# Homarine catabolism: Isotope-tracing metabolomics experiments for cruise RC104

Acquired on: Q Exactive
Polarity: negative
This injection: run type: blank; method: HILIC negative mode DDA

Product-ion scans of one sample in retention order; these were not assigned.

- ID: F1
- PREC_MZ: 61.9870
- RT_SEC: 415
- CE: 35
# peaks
61.9871:999
61.9951:187
//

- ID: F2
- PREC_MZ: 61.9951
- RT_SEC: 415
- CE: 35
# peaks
61.9871:999
61.9951:181
//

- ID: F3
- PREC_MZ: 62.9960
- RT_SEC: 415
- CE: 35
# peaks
60.9919:5
62.9961:999
//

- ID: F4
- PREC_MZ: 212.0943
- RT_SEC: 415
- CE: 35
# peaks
63.9612:443
64.9690:999
92.0494:279
93.0333:34
134.0271:34
136.0428:203
141.0005:399
146.0966:338
148.1122:591
156.0116:182
//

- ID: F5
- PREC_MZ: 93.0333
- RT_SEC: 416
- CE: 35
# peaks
62.9191:5
65.0133:24
65.0384:13
65.9973:11
73.0103:43
74.9896:10
81.9711:5
93.0333:999
//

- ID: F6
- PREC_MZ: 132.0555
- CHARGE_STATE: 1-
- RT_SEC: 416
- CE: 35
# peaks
50.0024:50
50.0768:41
64.0181:57
65.0133:74
67.0290:546
69.9648:50
73.0286:47
77.0133:100
81.0444:147
91.0289:999
91.8756:43
93.0001:96
105.0447:238
130.0401:56
132.0557:806
//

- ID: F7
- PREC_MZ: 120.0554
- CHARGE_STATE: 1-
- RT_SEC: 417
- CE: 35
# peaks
61.9871:119
65.0132:41
93.0080:31
98.1214:26
103.9190:41
120.0555:999
//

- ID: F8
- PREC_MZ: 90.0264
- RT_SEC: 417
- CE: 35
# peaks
70.0632:12
70.0808:13
72.0159:33
88.0110:25
90.0265:999
//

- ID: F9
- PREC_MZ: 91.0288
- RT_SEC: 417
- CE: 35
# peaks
50.0024:259
59.0126:41
59.9660:50
64.0180:62
73.0303:19
74.9895:316
75.9609:52
91.0291:999
//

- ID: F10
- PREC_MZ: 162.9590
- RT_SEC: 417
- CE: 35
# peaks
56.9945:999
59.0126:38
61.9871:104
72.9919:40
75.0075:20
78.9176:23
80.0105:25
82.0398:44
101.0231:60
118.9408:20
120.0557:37
121.0508:208
122.9664:425
135.0442:24
136.0506:65
140.9772:306
162.9589:126
//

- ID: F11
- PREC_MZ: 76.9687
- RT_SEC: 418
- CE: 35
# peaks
59.9660:30
59.9841:39
76.9688:999
//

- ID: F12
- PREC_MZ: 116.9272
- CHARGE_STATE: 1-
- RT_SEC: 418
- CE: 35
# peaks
64.9093:5
73.0282:19
90.0083:20
99.9245:180
116.9273:999
//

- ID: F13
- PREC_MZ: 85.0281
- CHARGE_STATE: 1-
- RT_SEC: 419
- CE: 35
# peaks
68.9550:192
72.9741:64
85.0282:999
//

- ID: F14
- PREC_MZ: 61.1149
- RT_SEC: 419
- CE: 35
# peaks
60.9918:999
//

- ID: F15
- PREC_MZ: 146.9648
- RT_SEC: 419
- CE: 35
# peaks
61.9871:999
//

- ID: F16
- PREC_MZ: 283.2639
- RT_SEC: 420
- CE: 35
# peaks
216.3677:13
283.2643:999
//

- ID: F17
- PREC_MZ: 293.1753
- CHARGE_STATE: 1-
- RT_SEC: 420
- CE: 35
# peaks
61.9872:226
69.9674:21
71.0127:72
73.0002:20
136.0892:20
146.9650:108
151.1954:22
177.0915:30
192.1152:66
193.1595:22
218.0934:27
219.8737:58
220.1466:433
221.1544:999
236.1051:842
271.7258:26
293.1774:265
//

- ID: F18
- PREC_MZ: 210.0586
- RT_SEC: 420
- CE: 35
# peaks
61.9871:31
63.9612:136
64.9690:155
92.0493:95
141.0005:699
156.0115:684
183.0670:22
210.0589:999
//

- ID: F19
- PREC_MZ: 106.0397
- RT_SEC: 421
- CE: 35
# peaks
59.9953:110
64.0180:109
65.0133:132
79.0288:7
103.9189:7
106.0399:999
//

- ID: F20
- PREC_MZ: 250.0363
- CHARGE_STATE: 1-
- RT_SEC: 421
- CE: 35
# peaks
61.9872:302
73.0851:132
96.9588:243
96.9977:141
98.9923:134
166.0535:999
210.0745:161
219.2287:605
247.9994:159
//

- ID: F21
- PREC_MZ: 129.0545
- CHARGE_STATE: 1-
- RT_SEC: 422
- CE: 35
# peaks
61.0656:811
85.9476:815
94.9595:776
129.0545:999
//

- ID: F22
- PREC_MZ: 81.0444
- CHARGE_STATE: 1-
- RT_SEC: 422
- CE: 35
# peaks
62.9210:6
64.0180:60
64.9340:6
65.0133:205
73.0511:7
76.9310:6
81.0446:999
//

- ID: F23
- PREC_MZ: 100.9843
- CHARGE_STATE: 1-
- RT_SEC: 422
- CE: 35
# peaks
56.9946:999
58.0286:488
60.9918:492
61.9872:412
//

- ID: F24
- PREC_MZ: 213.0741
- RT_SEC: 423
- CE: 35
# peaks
63.9612:93
64.9690:193
65.9684:15
66.9648:7
92.0493:29
93.0526:28
136.0427:25
137.0462:18
141.0005:34
142.0041:48
146.0964:7
147.0998:64
148.1121:13
149.1154:118
156.0115:14
157.0153:21
213.0779:999
//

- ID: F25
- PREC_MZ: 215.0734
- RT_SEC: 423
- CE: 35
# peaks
64.9690:5
65.9570:107
66.9648:216
92.0494:30
93.0527:40
94.0366:6
96.9586:8
138.0385:25
139.0418:19
142.9963:47
143.9997:60
144.0081:46
147.0998:83
148.9611:9
149.1156:135
158.0074:20
159.0105:24
171.0194:8
215.0737:999
//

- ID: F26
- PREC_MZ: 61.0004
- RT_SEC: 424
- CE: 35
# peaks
60.9918:999
//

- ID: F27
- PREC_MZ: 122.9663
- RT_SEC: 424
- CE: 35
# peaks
50.0116:110
56.9945:550
58.0287:172
59.9840:138
64.0180:143
81.0445:999
82.0285:328
//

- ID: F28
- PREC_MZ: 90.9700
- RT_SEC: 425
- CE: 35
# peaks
50.0024:209
54.9032:19
59.0126:40
59.9661:65
64.0180:38
65.0132:22
70.0763:21
70.0871:24
73.0039:25
74.9895:333
75.9610:53
90.9701:999
//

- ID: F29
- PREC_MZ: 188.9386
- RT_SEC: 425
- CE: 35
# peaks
52.9458:22
56.9946:930
59.9840:132
61.9871:59
65.0132:23
73.0282:47
103.0580:35
106.0401:36
138.9654:24
147.0661:30
148.9612:46
162.0662:38
162.9594:42
171.0654:30
188.9387:999
//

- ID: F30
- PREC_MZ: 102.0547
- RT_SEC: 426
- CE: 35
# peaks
61.9871:999
69.8902:72
73.0282:805
84.9123:53
102.0548:968
//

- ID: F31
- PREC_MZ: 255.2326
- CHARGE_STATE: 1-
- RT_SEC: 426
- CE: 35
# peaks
255.2328:999
//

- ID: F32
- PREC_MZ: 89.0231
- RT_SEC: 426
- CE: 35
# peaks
58.9449:6
71.0126:24
87.0075:19
89.0232:999
//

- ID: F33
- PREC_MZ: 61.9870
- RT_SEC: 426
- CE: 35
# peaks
61.9871:999
61.9951:189
//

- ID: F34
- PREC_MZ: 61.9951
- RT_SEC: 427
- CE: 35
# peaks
61.9871:999
61.9951:186
//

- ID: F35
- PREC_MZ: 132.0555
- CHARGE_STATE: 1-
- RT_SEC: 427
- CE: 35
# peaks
65.0134:150
67.0290:689
68.9955:54
77.0133:109
81.0446:202
82.9281:58
91.0289:999
93.0002:92
105.0447:398
132.0557:906
//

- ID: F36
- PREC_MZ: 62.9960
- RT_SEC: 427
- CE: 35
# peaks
60.9919:6
62.9961:999
//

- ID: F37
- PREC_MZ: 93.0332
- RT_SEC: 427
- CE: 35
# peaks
57.0227:5
65.0132:32
65.0384:15
65.9973:22
66.0167:7
69.9161:5
73.0102:48
74.9895:13
81.9977:6
93.0333:999
//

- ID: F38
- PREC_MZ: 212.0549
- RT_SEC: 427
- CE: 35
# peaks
63.9612:463
64.9690:999
92.0493:289
93.0332:36
134.0270:26
136.0427:215
141.0005:408
146.0965:371
148.1122:617
156.0115:200
//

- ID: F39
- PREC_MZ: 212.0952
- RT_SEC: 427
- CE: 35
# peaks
63.9612:421
64.9690:999
92.0493:283
93.0332:33
134.0273:35
136.0427:222
141.0005:406
146.0965:375
148.1122:598
156.0116:203
//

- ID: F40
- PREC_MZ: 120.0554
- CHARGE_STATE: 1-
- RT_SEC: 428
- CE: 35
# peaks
61.9872:125
65.0133:43
79.0289:60
103.9189:40
106.9602:34
117.1527:42
120.0556:999
//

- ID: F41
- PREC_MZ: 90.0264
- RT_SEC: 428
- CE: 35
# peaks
51.9670:22
61.0338:22
66.9410:24
66.9588:21
72.9132:19
88.0110:26
90.0265:999
//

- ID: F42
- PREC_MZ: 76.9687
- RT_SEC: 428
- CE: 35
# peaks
59.9660:35
59.9840:26
76.9688:999
//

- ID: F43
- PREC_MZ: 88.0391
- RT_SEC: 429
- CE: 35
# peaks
50.9714:120
50.9798:113
79.8842:136
88.0392:999
//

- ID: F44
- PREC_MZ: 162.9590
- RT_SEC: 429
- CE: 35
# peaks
56.9946:999
59.0126:29
61.9871:142
82.0397:23
101.0232:38
118.9409:32
119.0129:21
121.0508:140
122.9664:406
135.0443:26
140.9771:308
162.9593:102
//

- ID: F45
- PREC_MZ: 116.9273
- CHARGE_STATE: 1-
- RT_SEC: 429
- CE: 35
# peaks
71.0490:10
73.0282:18
90.0085:17
99.9246:202
116.9274:999
//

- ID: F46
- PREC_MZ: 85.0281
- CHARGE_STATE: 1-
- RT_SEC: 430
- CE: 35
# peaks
68.9550:155
69.9011:68
85.0283:999
//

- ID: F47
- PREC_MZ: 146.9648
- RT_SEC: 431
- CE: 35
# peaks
61.9871:999
//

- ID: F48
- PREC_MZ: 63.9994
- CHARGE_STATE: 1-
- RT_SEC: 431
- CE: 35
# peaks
54.9585:27
63.9994:999
//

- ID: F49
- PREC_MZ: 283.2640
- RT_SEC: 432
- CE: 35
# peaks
61.9871:8
283.2642:999
//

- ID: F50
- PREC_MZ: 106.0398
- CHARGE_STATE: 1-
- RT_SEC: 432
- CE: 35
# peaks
59.9953:190
64.0180:113
65.0133:148
79.0289:11
103.9190:17
106.0398:999
//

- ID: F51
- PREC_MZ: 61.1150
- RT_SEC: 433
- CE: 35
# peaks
60.9918:999
//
